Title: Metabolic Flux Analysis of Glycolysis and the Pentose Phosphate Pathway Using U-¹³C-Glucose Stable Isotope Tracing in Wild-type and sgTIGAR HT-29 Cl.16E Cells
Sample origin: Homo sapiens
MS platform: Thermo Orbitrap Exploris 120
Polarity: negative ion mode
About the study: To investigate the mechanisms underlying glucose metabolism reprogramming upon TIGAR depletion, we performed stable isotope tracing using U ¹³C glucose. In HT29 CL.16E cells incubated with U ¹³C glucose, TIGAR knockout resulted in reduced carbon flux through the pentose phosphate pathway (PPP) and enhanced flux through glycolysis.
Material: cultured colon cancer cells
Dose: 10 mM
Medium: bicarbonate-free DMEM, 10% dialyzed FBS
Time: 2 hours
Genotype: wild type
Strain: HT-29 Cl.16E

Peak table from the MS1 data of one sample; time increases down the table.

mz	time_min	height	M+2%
195.811	3.63	9.5e5	-
164.072	3.63	9.4e5	-
156.991	3.63	9.3e5	-
116.929	3.63	8.9e5	-
258.764	3.63	7.1e5	-
153.869	3.63	6.1e5	-
137.892	3.63	5.0e5	-
256.767	3.63	5.0e5	-
155.866	3.63	4.6e5	-
330.700	3.63	4.1e5	-
690.380	3.63	3.8e5	-
158.909	3.63	3.8e5	-
323.107	3.63	3.7e5	-
482.559	3.63	3.5e5	-
554.494	3.63	3.2e5	-
692.377	3.63	2.8e5	-
688.383	3.63	2.8e5	-
972.134	3.63	2.7e5	-
336.691	3.63	2.7e5	-
630.424	3.63	2.6e5	-
170.833	3.63	2.3e5	-
976.128	3.63	2.3e5	-
676.404	3.63	2.3e5	-
672.409	3.63	2.3e5	-
480.562	3.63	2.2e5	-
970.136	3.63	2.2e5	-
838.245	3.63	2.1e5	-
320.717	3.63	2.0e5	-
612.453	3.63	1.9e5	-
116.063	3.63	1.9e5	-
116.918	3.63	1.9e5	-
160.842	3.63	1.8e6	-
209.949	3.63	8.9e5	-
334.694	3.63	5.5e5	-
988.107	3.63	4.1e5	-
556.492	3.63	3.6e5	-
706.354	3.63	3.6e5	-
1004.081	3.63	3.5e5	-
704.357	3.63	3.3e5	-
990.104	3.63	3.1e5	-
257.819	3.63	3.1e5	-
708.351	3.63	3.0e5	-
986.110	3.63	2.8e5	-
632.421	3.63	2.7e5	-
634.419	3.63	2.5e5	-
119.947	3.63	2.4e5	-
974.131	3.63	2.4e5	-
177.903	3.63	2.3e5	-
1006.078	3.63	2.2e5	-
992.102	3.63	2.2e5	-
764.313	3.63	2.0e5	-
484.556	3.63	1.9e5	-
762.315	3.63	1.9e5	-
702.359	3.63	1.8e5	-
114.056	3.64	1.2e6	-
130.087	3.64	1.1e6	-
179.056	3.64	9.6e5	-
255.233	3.64	8.2e5	-
260.761	3.64	5.0e5	-
283.264	3.64	4.8e5	-
112.052	3.64	3.7e5	-
71.014	3.64	3.1e5	-
1002.084	3.64	2.5e5	-
135.921	3.64	2.1e5	-
118.993	3.64	1.4e6	-
132.946	3.64	9.7e5	-
373.125	3.64	6.4e5	-
379.146	3.64	4.6e5	-
114.920	3.64	3.5e5	-
281.249	3.64	3.2e5	-
356.741	3.64	1.8e5	-
118.041	3.64	1.7e6	-
185.076	3.64	1.3e6	-
113.024	3.64	1.1e6	-
105.038	3.64	9.8e5	-
123.048	3.64	9.6e5	-
75.009	3.64	9.5e5	-
101.024	3.64	8.6e5	-
116.072	3.64	8.1e5	-
85.004	3.64	6.5e5	-
119.035	3.64	6.5e5	-
162.982	3.64	5.9e5	-
161.046	3.64	3.8e5	-
87.009	3.64	3.2e5	-
149.055	3.64	3.1e5	-
76.040	3.64	2.1e5	-
143.035	3.64	2.0e5	-
282.809	3.64	2.0e5	-
154.062	3.64	1.8e5	-
83.025	3.64	1.8e5	-
116.973	3.65	7.6e5	-
157.994	3.65	6.2e5	-
134.047	3.65	4.8e5	-
118.970	3.65	2.4e5	-
221.031	3.65	2.0e5	-
380.786	3.65	1.9e5	-
181.072	3.65	1.8e5	-
201.025	3.65	1.1e6	-
102.056	3.65	1.8e5	-
404.830	3.66	3.6e5	-
402.833	3.66	3.7e5	-
600.784	3.66	3.5e5	-
598.787	3.66	3.1e5	-
500.810	3.66	2.6e5	-
304.856	3.67	5.1e5	-
312.927	3.67	4.0e5	-
306.853	3.67	3.7e5	-
796.739	3.67	3.7e5	-
698.761	3.67	3.1e5	-
794.741	3.67	3.1e5	-
696.764	3.67	2.7e5	-
314.924	3.67	2.1e5	-
706.832	3.67	1.9e5	-
410.903	3.67	3.2e5	-
760.743	3.67	2.9e5	-
762.741	3.67	2.6e5	-
894.716	3.67	2.6e5	-
664.764	3.67	2.5e5	-
858.720	3.67	2.5e5	-
502.807	3.67	2.3e5	-
704.834	3.67	2.2e5	-
564.790	3.67	2.2e5	-
892.718	3.67	1.9e5	-
112.923	3.68	8.5e5	-
662.767	3.68	3.0e5	-
622.831	3.69	1.8e6	71
134.943	3.69	1.8e6	-
524.854	3.69	1.7e6	-
720.808	3.69	1.3e6	90
526.852	3.69	1.1e6	29
820.783	3.69	1.1e6	43
232.921	3.69	4.6e5	-
332.896	3.69	3.6e5	-
860.718	3.69	2.4e5	-
896.713	3.69	2.3e5	-
956.697	3.69	2.0e5	-
230.923	3.69	1.1e6	-
724.804	3.69	4.1e5	-
450.901	3.69	1.8e5	-
818.785	3.69	1.1e6	-
203.087	3.69	8.7e5	-
916.762	3.69	6.7e5	-
626.827	3.69	4.5e5	-
187.001	3.69	2.4e5	-
533.928	3.69	2.2e5	-
958.695	3.69	2.0e5	-
356.941	3.70	6.9e5	-
551.900	3.70	6.3e5	-
430.873	3.70	3.7e5	-
525.858	3.70	2.5e5	-
625.832	3.70	2.2e5	-
918.760	3.70	8.5e5	40
1038.783	3.70	7.3e5	74
453.923	3.70	7.2e5	-
941.810	3.70	4.8e5	-
1016.737	3.70	4.2e5	45
1014.739	3.70	3.5e5	-
1022.809	3.70	1.8e5	-
238.994	3.71	1.6e6	-
454.917	3.71	7.2e5	-
980.741	3.71	6.7e5	-
71.875	3.71	6.1e5	-
943.808	3.71	4.0e5	-
201.071	3.71	3.4e5	-
924.833	3.71	3.1e5	77
355.919	3.71	2.2e5	-
687.814	3.71	2.2e5	-
453.896	3.71	1.9e5	-
534.883	3.71	1.9e5	-
748.849	3.71	8.5e5	16
118.041	3.71	7.7e5	-
552.894	3.71	6.0e5	-
142.975	3.71	5.3e5	-
82.762	3.71	3.6e5	-
490.857	3.71	2.5e5	-
72.098	3.71	2.4e5	-
139.976	3.71	2.2e5	-
819.789	3.71	2.2e5	-
883.768	3.71	1.8e5	-
940.807	3.72	1.9e6	-
202.079	3.72	1.9e6	-
650.872	3.72	1.1e6	-
846.826	3.72	6.1e5	-
604.865	3.72	4.7e5	-
436.906	3.72	2.2e5	-
917.765	3.72	1.8e5	-
942.805	3.72	1.2e6	-
255.971	3.72	1.1e6	-
944.803	3.72	4.7e5	-
120.032	3.72	2.9e5	-
606.859	3.72	2.8e5	-
1041.785	3.72	1.9e5	-
338.929	3.73	3.0e5	-
785.791	3.73	2.2e5	-
410.910	3.73	1.8e5	-
631.905	3.73	3.2e5	-
88.040	3.74	3.0e5	-
156.987	3.76	2.7e5	-
118.041	3.77	1.2e6	-
112.986	3.77	1.2e6	-
